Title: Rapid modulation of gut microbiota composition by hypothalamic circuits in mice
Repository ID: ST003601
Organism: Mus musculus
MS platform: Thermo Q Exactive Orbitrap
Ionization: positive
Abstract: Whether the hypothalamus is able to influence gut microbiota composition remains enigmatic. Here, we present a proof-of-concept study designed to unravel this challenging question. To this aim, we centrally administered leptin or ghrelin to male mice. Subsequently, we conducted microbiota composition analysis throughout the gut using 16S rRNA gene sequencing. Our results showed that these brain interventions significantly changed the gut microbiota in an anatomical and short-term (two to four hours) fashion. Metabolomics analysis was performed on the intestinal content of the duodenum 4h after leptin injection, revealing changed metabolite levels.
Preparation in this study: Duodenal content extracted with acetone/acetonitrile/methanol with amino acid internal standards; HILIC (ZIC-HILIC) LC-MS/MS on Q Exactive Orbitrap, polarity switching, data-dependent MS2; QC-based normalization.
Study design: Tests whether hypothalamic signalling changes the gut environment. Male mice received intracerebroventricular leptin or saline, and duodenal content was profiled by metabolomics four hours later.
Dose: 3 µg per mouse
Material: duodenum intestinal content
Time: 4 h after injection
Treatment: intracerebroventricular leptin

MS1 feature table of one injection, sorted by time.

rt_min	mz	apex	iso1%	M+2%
1.96	156.1018	1.3e6	18	-
1.96	286.1758	6.0e5	-	-
1.96	518.2639	5.6e5	-	-
1.96	234.1849	5.0e5	-	-
1.96	83.0579	4.4e5	-	-
1.96	501.3352	3.7e5	31	-
1.96	445.2649	3.5e5	-	-
1.96	413.2389	3.4e5	-	-
1.96	476.3061	3.3e5	22	-
1.96	340.2226	3.1e5	-	-
1.96	415.2547	2.7e5	24	-
1.96	498.3279	2.4e5	-	-
1.96	528.3388	2.1e5	-	-
1.96	400.2630	1.9e5	-	-
1.96	176.0739	1.9e5	-	-
1.96	486.2886	1.9e5	-	-
1.96	259.1648	1.6e5	-	-
1.96	195.1742	1.6e5	-	-
1.96	177.1637	1.6e5	-	-
1.96	360.2120	1.6e5	-	-
1.96	444.2225	1.4e5	-	-
1.96	485.2962	9.1e4	-	-
1.96	550.3220	8.4e4	-	-
1.96	357.3551	4.0e4	-	-
1.96	377.3240	3.6e4	-	-
1.96	226.1646	3.6e4	-	-
1.96	89.0426	2.8e4	-	-
2.02	504.2480	3.0e5	-	-
2.02	417.2338	3.0e5	-	-
2.02	344.2176	2.9e5	19	-
2.02	98.0600	2.7e5	-	-
2.02	471.2629	1.3e5	-	-
2.02	173.1284	1.3e5	-	-
2.02	166.1225	9.9e4	-	-
2.02	229.1180	7.4e4	-	-
2.02	157.0971	5.0e4	-	-
2.07	425.2389	1.5e6	19	-
2.07	844.6863	1.1e6	48	18
2.07	497.3582	6.4e5	-	-
2.07	472.2220	6.3e5	21	-
2.07	190.1072	5.9e5	-	-
2.07	164.0737	5.6e5	-	-
2.07	185.1284	4.1e5	-	-
2.07	334.1425	3.7e5	-	-
2.07	123.0854	3.6e5	-	-
2.07	332.1633	3.3e5	-	-
2.07	480.3315	3.1e5	34	-
2.07	118.0498	2.9e5	-	-
2.07	213.1231	2.6e5	-	-
2.07	155.1178	2.4e5	-	-
2.07	526.2685	2.3e5	-	-
2.07	371.2284	2.3e5	-	-
2.07	816.6553	2.0e5	-	-
2.07	172.0967	1.9e5	-	-
2.07	399.2235	1.7e5	-	-
2.07	842.6708	1.2e5	-	-
2.07	638.3884	1.1e5	-	-
2.07	832.6860	8.2e4	-	-
2.07	168.1018	7.6e4	-	-
2.07	515.2861	5.0e4	-	-
2.07	97.0760	3.2e4	-	-
2.07	460.2191	3.0e4	-	-
2.12	669.4140	1.5e6	39	-
2.12	144.9821	1.4e6	-	-
2.12	444.2448	1.1e6	21	-
2.12	183.1127	7.5e5	-	-
2.12	551.2854	6.5e5	-	-
2.12	461.2713	5.1e5	-	-
2.12	595.3806	3.6e5	-	-
2.12	441.2703	2.7e5	-	-
2.12	818.6707	2.2e5	46	-
2.12	342.2017	2.2e5	-	-
2.12	790.6392	2.0e5	43	-
2.12	83.0405	1.8e5	-	-
2.12	141.0038	1.4e5	-	-
2.12	466.3159	1.4e5	-	-
2.12	483.3429	1.2e5	-	-
2.12	113.0709	8.7e4	-	-
2.12	106.0525	6.9e4	-	-
2.12	180.1018	4.7e4	-	-
2.12	86.0235	4.6e4	-	-
2.12	166.0804	3.8e4	-	-
2.12	502.4977	3.0e4	-	-
2.18	291.1005	1.3e6	-	-
2.18	526.3231	9.3e5	24	-
2.18	408.2927	8.8e5	28	-
2.18	884.5429	5.7e5	54	21
2.18	278.2111	5.5e5	-	-
2.18	191.0484	3.3e5	-	-
2.18	762.6079	3.2e5	43	-
2.18	139.1117	2.8e5	-	-
2.18	402.1689	1.9e5	-	-
2.18	650.3893	1.9e5	-	-
2.18	520.3325	1.7e5	-	-
2.18	389.1847	1.4e5	-	-
2.18	514.3225	1.2e5	-	-
2.18	447.2598	1.2e5	-	-
2.18	288.1439	1.2e5	-	-
2.18	552.3753	1.2e5	-	-
2.18	356.2172	1.1e5	-	-
2.18	860.5429	1.0e5	-	-
2.18	387.2233	9.3e4	-	-
2.18	459.2250	5.3e4	-	-
2.18	385.2724	4.3e4	-	-
2.18	147.9836	3.9e4	-	-
2.18	158.1175	3.2e4	-	-
2.23	734.5769	1.5e6	44	12
2.23	274.1394	6.9e5	-	-
2.23	597.3060	4.6e5	31	-
2.23	276.1439	1.2e5	-	-
2.23	288.1550	5.5e4	-	-
2.29	141.1022	4.5e5	-	-
2.29	332.1809	2.2e5	-	-
2.29	320.1270	2.2e5	-	-
2.29	250.0933	1.6e5	-	-
2.29	361.1964	1.3e5	-	-
2.29	455.2492	7.0e4	-	-
2.29	446.2059	6.4e4	-	-
2.29	226.1185	6.1e4	-	-
2.34	496.3122	1.3e6	25	-
2.34	413.2753	1.2e6	22	-
2.34	217.1181	5.3e5	-	-
2.34	329.1524	3.2e5	-	-
2.34	435.1902	2.7e5	-	-
2.34	364.1862	1.8e5	-	-
2.34	277.0849	1.8e5	-	-
2.34	261.1441	1.2e5	-	-
2.34	189.1233	8.0e4	-	-
2.34	443.2313	7.4e4	-	-
2.34	125.0709	4.5e4	-	-
2.34	269.1492	4.1e4	-	-
2.34	144.1746	2.8e4	-	-
2.40	130.0862	1.5e6	-	-
2.40	357.2127	1.1e6	16	-
2.40	836.5428	5.8e5	49	-
2.40	427.2546	5.2e5	23	-
2.40	445.2652	2.7e5	-	-
2.40	415.2545	2.6e5	-	-
2.40	162.0759	2.4e5	-	-
2.40	358.1969	2.3e5	-	-
2.40	482.3293	2.0e5	-	-
2.40	468.2811	1.7e5	-	-
2.40	431.2318	1.5e5	-	-
2.40	484.2760	1.4e5	-	-
2.40	175.1480	1.2e5	-	-
2.40	374.1627	1.1e5	-	-
2.40	81.0423	1.0e5	-	-
2.40	448.2530	1.0e5	-	-
2.40	812.5432	9.4e4	-	-
2.40	234.0791	9.0e4	-	-
2.40	366.1754	8.4e4	-	-
2.40	531.3788	8.0e4	-	-
2.40	500.2519	8.0e4	-	-
2.40	81.0480	5.0e4	-	-
2.40	95.0572	5.0e4	-	-
2.40	538.3590	4.4e4	-	-
2.40	814.5567	4.4e4	-	-
2.40	564.3006	3.4e4	-	-
2.40	126.0661	3.1e4	-	-
2.40	155.0815	2.8e4	-	-
2.45	399.2596	1.2e6	18	-
2.45	359.1918	5.9e5	-	-
2.45	486.2917	5.4e5	-	-
2.45	441.2703	3.5e5	-	-
2.45	258.1445	3.1e5	-	-
2.45	180.0878	2.8e5	-	-
2.45	442.2643	2.8e5	20	-
2.45	452.3364	2.3e5	-	-
2.45	418.2255	2.2e5	21	-
2.45	405.1682	2.1e5	-	-
2.45	544.3126	2.0e5	-	-
2.45	376.2185	1.8e5	-	-
2.45	480.2775	1.7e5	39	-
2.45	392.1911	1.2e5	-	-
2.45	564.3583	8.9e4	-	-
2.45	287.1597	7.1e4	-	-
2.45	583.2906	6.5e4	-	-
2.45	439.2909	6.4e4	-	-
2.45	83.0692	5.7e4	-	-
2.45	466.1973	5.1e4	-	-
2.45	391.1603	4.5e4	-	-
2.45	128.0818	3.9e4	-	-
2.45	640.4049	3.7e4	-	-
2.45	222.1487	3.0e4	-	-
2.51	362.2029	1.3e6	-	-
2.51	256.1288	4.1e5	-	-
2.51	540.3384	2.3e5	-	-
2.51	623.4122	1.8e5	-	-
2.51	388.1529	1.6e5	-	-
2.51	434.2376	1.6e5	-	-
2.51	185.0919	1.3e5	-	-
2.51	161.0920	1.3e5	-	-
2.51	326.2069	1.0e5	-	-
2.51	589.3004	1.0e5	-	-
2.51	450.2696	8.2e4	-	-
2.51	463.2219	7.8e4	-	-
2.51	346.1428	7.0e4	-	-
2.51	182.0811	4.7e4	-	-
2.51	121.0647	2.9e4	-	-
2.51	97.0396	2.9e4	-	-
